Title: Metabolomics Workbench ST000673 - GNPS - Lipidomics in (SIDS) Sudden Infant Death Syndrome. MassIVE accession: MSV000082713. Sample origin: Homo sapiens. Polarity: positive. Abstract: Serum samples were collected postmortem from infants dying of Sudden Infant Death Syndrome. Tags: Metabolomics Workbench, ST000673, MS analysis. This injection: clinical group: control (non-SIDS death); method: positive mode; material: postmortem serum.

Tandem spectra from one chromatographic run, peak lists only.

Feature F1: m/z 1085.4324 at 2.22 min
x = [553.2537,554.2534,555.1749,555.2650,829.3653,1085.4380];
relInt = [100,4,30,7,3,35];

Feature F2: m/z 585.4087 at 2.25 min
x = [59.0639,89.0609,133.0867,134.0889,177.1122,178.1143,222.1408,299.1377,371.2262,372.2307,465.3256,550.4440,568.4580,585.4127];
relInt = [6,19,32,9,15,6,7,11,76,89,18,6,35,100];

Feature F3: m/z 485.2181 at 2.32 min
x = [223.0515,271.2068,279.1153,297.1250,305.2289,321.2105,327.2270,335.1702,365.1866,365.2549,373.0925,429.1602,450.3755,485.2177];
relInt = [6,4,8,3,6,8,6,4,2,7,5,31,2,100];

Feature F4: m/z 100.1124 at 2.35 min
x = [53.0438,55.0585,83.0882,100.1148];
relInt = [3,100,91,90];

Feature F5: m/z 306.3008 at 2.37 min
x = [57.0725,71.0879,88.1136,89.0618,107.0709,113.0635,219.1738,222.0912,271.1120,271.1701,289.1866,289.2406,289.2729,306.2971];
relInt = [7,10,7,24,80,8,25,9,6,6,8,10,100,39];

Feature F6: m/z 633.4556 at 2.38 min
x = [498.1423,556.1631,557.1646,560.1475,615.4507,616.1749,633.4502];
relInt = [6,4,5,4,5,90,100];

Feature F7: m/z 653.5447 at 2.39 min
x = [59.0642,371.2244,636.2932,653.5441];
relInt = [4,100,10,58];

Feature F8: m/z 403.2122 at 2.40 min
x = [321.2090,343.2003,362.2366,403.2122];
relInt = [95,8,9,100];

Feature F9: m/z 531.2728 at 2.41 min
x = [104.1087,119.0860,133.0647,235.1518,243.0995,263.1289,307.1191,397.2019,411.1807,428.2820,472.3091,514.3457,529.6887,531.2733];
relInt = [4,37,10,3,3,6,8,12,7,5,27,4,4,100];

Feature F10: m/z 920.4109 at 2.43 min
x = [521.1384,594.1667,638.1578,656.1668,920.4112];
relInt = [5,10,77,8,100];

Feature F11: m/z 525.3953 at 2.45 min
x = [86.0981,104.1085,105.1112,125.0002,184.0736,185.0770,342.3077,448.2923,507.3642,523.6998];
relInt = [3,24,7,5,100,34,8,3,65,3];

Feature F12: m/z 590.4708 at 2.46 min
x = [59.0652,119.0870,367.3285,385.3441,397.2074,449.2521,519.4226,530.1259,530.3833,531.2685,537.4288,555.4428,573.2692,573.4474];
relInt = [31,11,11,14,10,7,14,17,12,28,18,35,10,100];

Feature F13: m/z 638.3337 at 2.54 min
x = [337.0228,393.0844,394.0890,470.1201,525.1793,526.1813,581.2399,582.2439,621.3047];
relInt = [7,5,4,4,8,24,15,100,11];

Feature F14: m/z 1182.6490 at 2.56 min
x = [487.2730,545.4133,546.3506,546.4195,1182.6447];
relInt = [4,10,100,6,99];

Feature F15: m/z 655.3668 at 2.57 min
x = [525.1797,526.1831,581.2419,582.2442,637.3050,638.3057];
relInt = [4,10,10,32,4,100];

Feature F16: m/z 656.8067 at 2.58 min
x = [525.1790,526.1898,527.1852,581.2401,582.2454,583.2471,584.2488,616.1740,637.3038,638.3043,639.3106,640.3115,654.3311,656.8085];
relInt = [10,4,8,37,12,39,15,16,89,11,100,48,12,22];

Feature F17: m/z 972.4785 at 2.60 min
x = [581.2422,637.3045,638.3096,654.3315,655.3351,972.4811];
relInt = [15,100,11,30,4,21];

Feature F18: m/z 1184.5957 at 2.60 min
x = [397.1999,531.2732,548.3005,637.3032,1184.5983];
relInt = [5,100,12,7,46];

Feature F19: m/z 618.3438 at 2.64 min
x = [88.0776,88.1137,119.0858,263.1260,307.1179,339.2513,340.2549,348.2300,397.2007,411.1794,500.1556,531.2717,558.1629,559.1691];
relInt = [10,100,13,4,3,6,7,4,8,4,4,59,6,34];

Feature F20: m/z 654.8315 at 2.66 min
x = [337.0235,393.0859,525.1786,526.1829,581.2408,582.2448,637.3031,638.3069];
relInt = [4,3,10,7,33,33,66,100];

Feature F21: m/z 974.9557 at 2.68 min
x = [454.3927,581.2396,617.1771,637.3054,638.2806,638.3116,639.3170,640.3110,654.3217,659.2629,659.2798,659.3032,915.0393,974.9501];
relInt = [9,17,24,100,13,16,8,17,18,21,24,36,9,100];

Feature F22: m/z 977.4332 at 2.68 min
x = [341.1531,546.3577,659.2832,659.3042,696.3505,696.3803,853.3523,914.2691,915.2189,919.4103,919.4351,919.4594,968.6349,977.4282];
relInt = [6,6,29,7,14,8,4,7,6,8,6,23,4,100];

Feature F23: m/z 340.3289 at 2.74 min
x = [59.0638,102.0924,119.0844,149.0962,158.9945,161.0936,173.1280,282.2735,284.1745,305.2732,305.2868,323.1980,323.2922,340.3339];
relInt = [100,19,10,11,13,10,21,11,9,10,14,11,48,79];

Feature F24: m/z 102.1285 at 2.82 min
x = [58.0677,60.0476,60.0838,72.0816,74.0983,102.1284];
relInt = [10,64,18,2,6,100];

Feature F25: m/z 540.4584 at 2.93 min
x = [159.0802,184.0732,237.1884,251.2011,327.2036,445.4059,459.4180,469.4012,487.4124,505.4210,522.3784,523.2567,523.4305,540.4597];
relInt = [9,8,7,48,8,7,11,36,34,99,9,6,100,55];

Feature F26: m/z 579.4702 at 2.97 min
x = [59.0618,74.0979,121.0974,125.0981,134.0744,297.2797,478.2097,525.4351,534.2755,561.4674,561.4922,562.4358,579.4766];
relInt = [16,1,1,3,2,1,7,5,10,6,11,5,100];

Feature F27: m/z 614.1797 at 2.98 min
x = [245.2266,263.2335,281.2474,299.2574,317.2655,419.3785,437.3939,496.1594,532.3344,555.1661,561.4857,579.4950,597.5057,614.1758];
relInt = [3,4,14,4,12,3,3,1,2,9,11,26,19,100];

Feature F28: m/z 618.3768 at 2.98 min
x = [88.0792,88.1137,119.0852,133.0646,184.0723,397.2040,411.1770,435.1676,500.1459,531.2746,558.1619,559.1644,616.3981,618.3721];
relInt = [2,30,3,1,2,2,2,4,1,15,2,8,2,100];

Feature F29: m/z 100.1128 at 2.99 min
x = [53.0430,55.0576,58.0676,59.0665,83.0871,100.1137];
relInt = [6,94,3,6,85,100];

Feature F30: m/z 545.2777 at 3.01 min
x = [183.0417,229.0019,379.1053,435.1689,545.2770];
relInt = [14,31,10,100,40];

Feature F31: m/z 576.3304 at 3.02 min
x = [119.0853,133.0646,235.1494,263.1242,279.1185,307.1167,397.1989,411.1776,531.2713,535.2388,558.4621,559.3802,576.3325];
relInt = [29,7,4,13,4,4,13,7,100,5,6,10,74];

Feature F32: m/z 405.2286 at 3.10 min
x = [323.2248,345.2177,364.2520,405.2285];
relInt = [100,5,10,71];

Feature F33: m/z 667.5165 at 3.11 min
x = [309.2084,323.2252,341.2343,383.2450,607.4950,667.5159];
relInt = [16,68,2,7,59,100];

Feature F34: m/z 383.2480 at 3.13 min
x = [323.2254,383.2505];
relInt = [100,26];

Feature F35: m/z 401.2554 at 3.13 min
x = [199.1498,312.3073,318.1335,323.2263,341.0909,365.3186,366.3214,366.3431,383.2457,383.3265,384.2126,384.2362,384.2777,401.2561];
relInt = [9,16,8,100,14,21,21,9,29,23,9,12,30,17];

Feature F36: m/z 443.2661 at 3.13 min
x = [309.2104,323.2258,341.2350,383.2459,443.2643];
relInt = [38,100,3,27,46];

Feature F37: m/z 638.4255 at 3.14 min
x = [59.0632,294.2010,363.1583,367.2852,582.2344,582.2656,593.3531,597.2928,621.2818,621.2946,621.3102,621.3372,621.4479,638.4265];
relInt = [17,1,1,2,2,2,3,2,2,2,4,3,1,100];

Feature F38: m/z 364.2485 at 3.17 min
x = [57.0748,109.1024,149.0237,253.2525,254.2549,255.2572,273.2794,281.1945,323.2258,327.2838,328.2896,329.2968,347.3062,364.2448];
relInt = [4,4,3,6,8,11,3,5,56,7,4,100,62,8];

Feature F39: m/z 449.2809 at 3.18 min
x = [59.0659,104.9917,307.2483,315.2305,367.2813,389.2604,449.2827];
relInt = [3,6,6,9,100,27,45];

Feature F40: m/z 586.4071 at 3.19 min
x = [119.0858,135.0797,273.2575,281.1425,289.2523,302.3081,569.3784,569.4687,586.4061];
relInt = [20,3,5,5,8,13,100,4,25];

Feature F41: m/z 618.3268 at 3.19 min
x = [88.1123,184.0674,219.1763,337.2356,500.1355,545.1520,558.1718,559.1689,577.2473,583.4169,618.3261];
relInt = [1,1,2,2,1,1,1,15,1,2,100];

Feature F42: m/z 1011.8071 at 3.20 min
x = [309.2083,667.5167,727.5415,1011.8077];
relInt = [4,99,11,100];

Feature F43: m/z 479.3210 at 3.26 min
x = [59.0640,88.0777,88.1138,89.1166,309.2081,419.1953,419.3485,443.2747,443.3541,461.1964,461.4003,462.3414,479.3257];
relInt = [22,3,55,16,3,2,2,2,2,3,4,3,100];

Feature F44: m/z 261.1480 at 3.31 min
x = [98.9758,99.9818,140.0013,141.0037,158.9947,159.0333,159.9975,160.0369,201.0244,201.0610,219.0588,226.1547,244.1045,244.1584];
relInt = [100,19,12,16,25,19,23,19,8,15,5,10,10,8];

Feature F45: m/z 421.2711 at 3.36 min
x = [88.1113,112.9992,153.0773,169.0251,257.0036,313.0008,326.0412,338.2137,338.9702,386.3350,403.3474,404.1429,404.3440,421.2717];
relInt = [5,13,3,54,9,3,3,8,10,76,6,7,62,100];

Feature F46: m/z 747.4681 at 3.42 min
x = [276.0972,294.1077,382.1382,400.1495,438.2026,456.2100,506.1904,544.2424,562.2518,600.3029,618.3156,674.3779,730.4442,747.4672];
relInt = [17,6,8,5,16,5,33,7,40,12,100,40,20,63];

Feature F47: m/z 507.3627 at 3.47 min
x = [117.1024,202.1036,211.0949,251.1251,293.1038,297.2746,357.1834,384.1808,387.2880,419.3572,425.3246,447.2992,489.3995,507.3659];
relInt = [1,1,5,2,1,2,1,2,2,1,1,1,1,100];

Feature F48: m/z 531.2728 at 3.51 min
x = [119.0855,133.0651,235.1451,243.1000,263.1269,263.1399,307.1201,363.1587,397.2013,411.1770,469.2011,471.1629,514.3354,531.2703];
relInt = [30,7,2,2,3,1,4,4,8,6,2,2,1,100];

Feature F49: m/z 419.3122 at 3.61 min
x = [71.0891,85.1005,89.1145,149.0226,167.0321,275.1762,293.1593,337.2591,366.3456,375.3194,383.2736,384.3508,402.3643,419.3089];
relInt = [8,2,2,18,8,5,4,3,12,19,6,15,6,100];

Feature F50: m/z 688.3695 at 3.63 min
x = [105.0698,133.0872,177.1087,271.1381,285.1675,391.2775,395.2073,431.2257,503.3022,511.2523,549.2646,551.2880,671.3370,688.3654];
relInt = [7,3,4,4,8,9,5,22,14,7,13,40,58,100];

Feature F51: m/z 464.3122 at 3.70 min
x = [74.0977,181.0240,423.3218,429.3672,447.2846,464.3143];
relInt = [23,9,79,3,100,27];

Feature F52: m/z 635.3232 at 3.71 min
x = [163.1098,219.1749,271.2048,335.1741,361.0895,467.1367,500.1611,523.1965,573.1793,573.1967,579.2594,617.1713,618.1759,635.3235];
relInt = [2,5,2,2,3,9,2,15,2,1,20,3,8,100];

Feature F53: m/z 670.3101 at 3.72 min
x = [279.0921,352.9861,369.1807,447.1570,541.1489,597.2112,617.1791,653.2524,653.2825,653.3531,670.3035];
relInt = [4,3,6,5,26,29,17,20,100,34,25];

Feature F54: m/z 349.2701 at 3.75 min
x = [98.9822,244.8814,254.9006,262.1532,286.8932,296.9171,307.1651,314.9248,331.1604,331.9483,332.0046,332.1723,332.3234,349.2692];
relInt = [4,3,3,3,6,6,3,3,3,7,3,3,3,100];

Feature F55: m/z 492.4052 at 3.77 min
x = [100.1115,101.1108,102.1279,149.0247,251.0460,307.1109,363.1696,419.2330,433.2787,475.2964,490.7672,492.4014];
relInt = [4,5,100,3,8,11,31,22,3,35,4,64];

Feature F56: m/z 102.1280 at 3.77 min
x = [58.0687,60.0482,60.0849,74.0980,102.1294];
relInt = [10,67,16,8,100];

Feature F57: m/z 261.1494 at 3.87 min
x = [54.9932,98.9753,99.9792,140.0016,141.0025,158.9979,159.0356,159.9992,160.0322,200.0244,201.0283,201.0652,219.1214,220.0601];
relInt = [11,100,37,30,25,35,9,42,12,10,10,10,18,11];

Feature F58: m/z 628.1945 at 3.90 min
x = [207.0322,223.0635,241.0717,266.9970,281.0502,297.0816,341.0155,355.0685,371.1007,429.0864,445.1181,593.1561,611.1625,628.1905];
relInt = [6,24,3,18,21,8,19,89,100,16,29,9,6,69];

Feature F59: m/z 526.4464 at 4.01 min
x = [88.1138,102.1310,103.0390,133.0853,323.1678,327.2030,341.1792,413.2703,473.4131,473.4332,485.3484,491.4476,509.4560,526.4427];
relInt = [58,2,2,3,2,5,18,4,2,7,2,10,3,100];

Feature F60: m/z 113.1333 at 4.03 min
x = [71.9383,85.0773,95.0608];
relInt = [28,100,16];

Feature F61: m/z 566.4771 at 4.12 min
x = [88.1138,369.3512,479.3748,548.3711,566.4744];
relInt = [32,64,8,5,100];

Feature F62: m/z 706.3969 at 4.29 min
x = [88.1131,145.1223,184.0745,316.1937,413.2679,619.1741,644.1978,644.7586,646.1445,646.1821,706.3979];
relInt = [20,1,5,1,3,1,1,1,2,7,100];

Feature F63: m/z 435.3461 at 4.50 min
x = [417.3348,418.1612,435.3460];
relInt = [3,100,33];

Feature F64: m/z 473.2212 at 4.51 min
x = [147.0204,147.1169,165.0315,210.9910,229.0011,305.0333,361.0962,417.1581,473.2213];
relInt = [13,4,5,4,5,6,13,100,45];

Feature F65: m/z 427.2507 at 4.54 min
x = [88.1119,89.1206,164.9823,165.0897,179.0009,247.0595,263.0467,263.0536,265.0731,275.2722,323.0249,410.3343,410.4067,427.2505];
relInt = [6,1,10,2,16,10,2,4,3,2,1,1,14,100];

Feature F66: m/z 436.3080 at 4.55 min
x = [149.0228,293.1779,376.2903,391.2867,418.1623,419.1621,419.3148];
relInt = [13,4,10,7,3,100,16];

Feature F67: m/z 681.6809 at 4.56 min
x = [59.0606,344.3521,509.1933,565.2364,608.3912,621.3073,622.1825,622.4684,664.4608,664.4833,681.6777];
relInt = [4,82,5,8,8,100,5,6,5,4,33];

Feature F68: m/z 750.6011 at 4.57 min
x = [360.3192,413.2652,644.3021];
relInt = [4,100,3];

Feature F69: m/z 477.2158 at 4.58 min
x = [213.1633,215.1426,223.0500,243.1719,271.2055,279.1132,305.0345,335.1762,361.0950,417.1582,477.2151];
relInt = [3,10,12,4,14,23,13,52,37,100,8];

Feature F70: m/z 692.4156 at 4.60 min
x = [88.1134,184.0741,263.1332,572.1610,577.5113,577.5348,605.3212,617.1917,632.1757,643.2886,692.4180];
relInt = [11,10,5,8,15,4,8,2,45,22,100];

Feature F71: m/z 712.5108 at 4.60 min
x = [88.1149,89.1179,90.0851,509.1751,621.2993,621.3216,623.3397,641.2925,643.2908,644.2841,694.3663,712.5126];
relInt = [19,7,1,6,1,8,3,4,4,8,19,100];

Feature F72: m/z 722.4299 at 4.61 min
x = [100.1129,101.1098,102.1290,509.1861,565.2496,621.3080,722.4252];
relInt = [1,2,20,2,2,33,100];

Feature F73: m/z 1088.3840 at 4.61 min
x = [467.2304,467.2538,468.2419,468.2705,468.3799,582.2558,616.1718,621.3018,643.2717,644.2835,1088.3757,1088.3954];
relInt = [3,6,8,4,3,3,100,3,10,5,31,10];

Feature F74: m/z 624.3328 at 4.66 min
x = [223.0511,224.0546,272.2081,280.1183,281.1200,336.1790,337.1847,455.1237,456.1288,510.1848,511.1894,512.1927,567.2529,568.2537];
relInt = [10,11,9,16,10,17,12,22,17,15,78,99,31,100];

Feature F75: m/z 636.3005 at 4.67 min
x = [619.1981,619.2876,621.2755,621.3038];
relInt = [5,23,14,100];

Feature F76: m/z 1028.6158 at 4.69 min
x = [509.1844,565.2449,621.3068,638.3340,1028.6117];
relInt = [5,8,100,32,14];

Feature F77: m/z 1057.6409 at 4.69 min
x = [509.1821,565.2442,566.2523,621.3066,622.3113,638.3334,639.3384,1057.6442];
relInt = [6,7,5,90,100,34,37,30];

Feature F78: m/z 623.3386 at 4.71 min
x = [223.0520,224.0553,272.2093,279.1143,280.1180,335.1774,336.1798,337.1837,454.1264,455.1277,510.1878,511.1907,566.2505,567.2538];
relInt = [14,11,8,10,13,8,13,10,20,25,51,100,19,81];

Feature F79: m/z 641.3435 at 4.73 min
x = [511.1897,512.1937,567.2527,568.2563,623.3162,624.3183,641.3450];
relInt = [10,14,5,14,3,100,20];

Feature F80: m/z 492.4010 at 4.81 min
x = [74.0983,100.1142,101.1126,102.1286,149.0211,251.0468,307.1111,363.1717,411.0904,419.2332,433.2653,474.3317,475.2956,492.4037];
relInt = [20,5,2,71,3,7,18,31,3,27,4,2,48,100];

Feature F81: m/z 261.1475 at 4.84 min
x = [54.9903,98.9771,99.9793,140.0003,141.0036,158.0139,158.9926,159.0298,159.9958,201.0201,202.1097,220.0525,243.0761,244.1169];
relInt = [9,100,30,36,18,30,30,15,21,13,9,18,19,14];

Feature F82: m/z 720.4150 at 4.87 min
x = [83.0861,100.1132,184.0733,185.0768,466.3441,616.1633,616.1874,617.1827,621.3038,660.1254,702.5544,718.1125,720.4133];
relInt = [1,12,8,1,1,1,1,1,4,1,1,1,100];

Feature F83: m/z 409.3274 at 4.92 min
x = [149.0224,150.0268,165.0920,167.0330,177.0905,233.1572,262.1469,279.1578,280.1614,307.2289,392.2859,409.3307];
relInt = [100,45,6,11,11,4,4,4,11,4,68,43];

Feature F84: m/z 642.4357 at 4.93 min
x = [105.0702,385.2922,505.3489,519.3240,625.4080,642.4319];
relInt = [11,6,8,3,100,60];

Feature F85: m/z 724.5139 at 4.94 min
x = [100.1146,102.1291,105.0720,297.1649,385.2935,535.4614,541.4337,622.3032,625.3926,625.4269,662.9598,683.2347,724.5138];
relInt = [4,2,1,1,1,2,1,1,2,2,1,12,100];

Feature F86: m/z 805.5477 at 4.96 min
x = [219.1736,352.1929,413.2577,414.2683,415.2711,429.3722,746.5098,747.5264,770.5012,770.5318,788.4957,788.5194,788.5460,805.5533];
relInt = [11,9,7,11,20,12,13,24,29,13,13,22,11,100];

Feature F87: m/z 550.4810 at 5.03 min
x = [88.1136,100.1150,118.1304,165.0923,369.1288,533.3956,533.4868];
relInt = [100,21,36,61,18,11,33];

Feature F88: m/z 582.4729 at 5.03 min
x = [59.0634,88.0758,88.1134,127.1055,381.3153,431.3436,529.4943,547.5071,565.4113,582.4684];
relInt = [10,10,69,3,16,22,6,9,13,100];

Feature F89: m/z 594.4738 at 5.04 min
x = [88.1119,100.1141,119.0881,123.0825,133.0662,337.2173,443.3062,463.3597,487.0421,487.0551,577.4742,579.4249,594.4691];
relInt = [1,7,1,2,2,2,5,9,1,4,6,5,100];

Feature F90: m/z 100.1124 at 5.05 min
x = [55.0572,83.0870,100.1145];
relInt = [100,90,84];

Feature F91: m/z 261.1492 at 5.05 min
x = [89.0596,98.9768,99.9784,105.0714,140.0023,141.0026,158.9957,159.0292,160.0027,160.0360,178.0590,201.0333,220.1003,226.1736];
relInt = [11,100,62,21,43,43,47,64,41,23,16,11,12,27];
